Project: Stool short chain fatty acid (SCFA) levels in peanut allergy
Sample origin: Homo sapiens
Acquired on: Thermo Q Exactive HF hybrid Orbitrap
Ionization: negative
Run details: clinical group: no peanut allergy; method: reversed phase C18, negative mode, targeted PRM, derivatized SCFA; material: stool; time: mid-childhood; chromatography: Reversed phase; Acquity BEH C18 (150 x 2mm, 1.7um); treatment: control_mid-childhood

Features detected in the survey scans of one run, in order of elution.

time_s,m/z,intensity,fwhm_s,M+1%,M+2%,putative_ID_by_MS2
500,160.0619,1.2e5,2,-,-,
500,232.0836,1.1e5,3,-,-,
500,188.0571,1.1e5,3,-,-,
500,165.0773,1.1e5,2,-,-,
500,194.0565,1.1e5,2,-,-,
500,204.0887,1.0e5,3,-,-,
500,217.0729,9.9e4,2,-,-,
500,161.0823,9.8e4,2,-,-,
500,174.0665,9.6e4,3,-,-,
500,154.0612,9.1e4,3,-,-,
500,184.0621,9.0e4,3,-,-,
500,243.0996,8.8e4,2,-,-,
500,174.0777,8.8e4,3,-,-,
500,255.0998,8.7e4,6,-,-,
500,219.0885,8.7e4,1,-,-,
500,203.0569,8.4e4,4,-,-,
500,209.0677,8.4e4,3,-,-,
500,207.0882,8.4e4,2,-,-,
500,173.0824,8.2e4,2,-,-,
500,213.0892,8.0e4,2,-,-,
500,241.0840,8.0e4,4,-,-,
500,151.0615,7.9e4,2,-,-,
500,210.0780,7.9e4,2,-,-,
500,170.0562,7.6e4,4,-,-,
500,200.0936,7.5e4,2,-,-,
500,246.0995,7.3e4,3,-,-,
500,203.0933,7.0e4,3,-,-,
500,212.0939,7.0e4,4,-,-,
500,176.0570,6.6e4,3,-,-,
500,182.0564,6.4e4,4,-,-,
502,207.8363,2.1e5,35,-,-,
502,225.0483,8.7e4,2,-,-,
503,187.0619,1.3e5,1,-,-,
503,202.0730,1.3e5,1,-,-,
503,177.0774,1.2e5,1,-,-,
503,216.0888,1.1e5,1,-,-,
503,160.0507,1.0e5,1,-,-,
503,193.0726,1.0e5,1,-,-,
503,191.0569,1.0e5,1,-,-,
503,205.0727,9.1e4,1,-,-,
503,214.0731,8.2e4,1,-,-,
503,173.0461,8.1e4,1,-,-,
503,188.0572,7.1e4,1,-,-,
505,325.0944,4.3e5,5,18,-,C16H13N4O4-
513,417.1168,2.0e5,5,17,-,
515,160.0508,8.2e4,2,-,-,
515,216.0887,7.2e4,2,-,-,
515,179.0568,7.0e4,2,-,-,
517,167.8359,7.1e4,44,-,-,
519,160.0508,8.4e4,6,-,-,
522,162.0664,1.1e5,7,9,-,
522,202.0730,1.1e5,7,8,14,
522,187.0619,1.0e5,6,-,-,
522,166.0614,8.9e4,6,-,-,
522,172.0621,8.8e4,6,-,-,
522,152.0456,8.4e4,6,-,-,
522,205.0727,7.8e4,5,-,-,
522,216.0887,7.8e4,7,-,-,
522,214.0731,7.6e4,6,-,-,
522,193.0725,7.5e4,6,-,-,
522,173.0462,7.1e4,6,-,-,
526,175.0618,2.0e5,1,-,-,
526,189.0776,1.2e5,1,-,-,
526,179.0568,9.6e4,1,-,-,
527,423.0830,1.1e5,4,16,34,
527,387.1062,1.3e6,5,18,2,
530,173.0462,9.2e4,2,-,-,
530,228.0889,8.2e4,1,-,-,
530,201.0777,7.6e4,2,-,-,
530,232.0838,7.4e4,1,-,-,
530,204.0886,7.1e4,1,-,-,
537,165.9782,8.6e4,4,8,9,
543,401.1217,9.7e4,5,17,-,
545,215.1285,1.9e5,6,13,-,
546,266.1148,3.5e5,4,13,-,
546,265.1480,7.2e4,35,-,-,
552,157.0511,2.6e5,10,-,-,
555,171.9799,8.1e4,5,-,-,
557,160.0508,1.3e5,6,-,-,
558,236.1040,5.0e5,4,-,-,
559,183.0041,7.0e4,5,-,-,
560,180.9228,6.7e4,60,-,-,
560,157.0510,2.7e5,1,-,-,
560,202.0729,2.0e5,2,-,-,
560,207.0883,7.9e4,1,-,-,
560,226.0732,7.6e4,2,-,-,
561,159.0667,2.5e5,2,-,-,
561,158.0463,8.6e4,2,-,-,
561,220.0837,7.8e4,2,-,-,
561,223.7982,8.2e4,6,-,-,
561,205.9371,8.0e4,2,-,-,
562,491.3286,6.2e5,4,-,-,
562,284.1376,3.0e5,4,-,-,
562,242.1764,2.6e5,6,18,-,
562,390.0833,1.2e5,5,35,-,
562,343.1373,1.0e5,5,-,-,
562,363.0967,6.5e4,5,-,-,
562,359.1411,1.0e5,5,32,-,
562,277.1867,7.4e4,5,-,-,
562,347.0857,6.7e4,6,-,-,
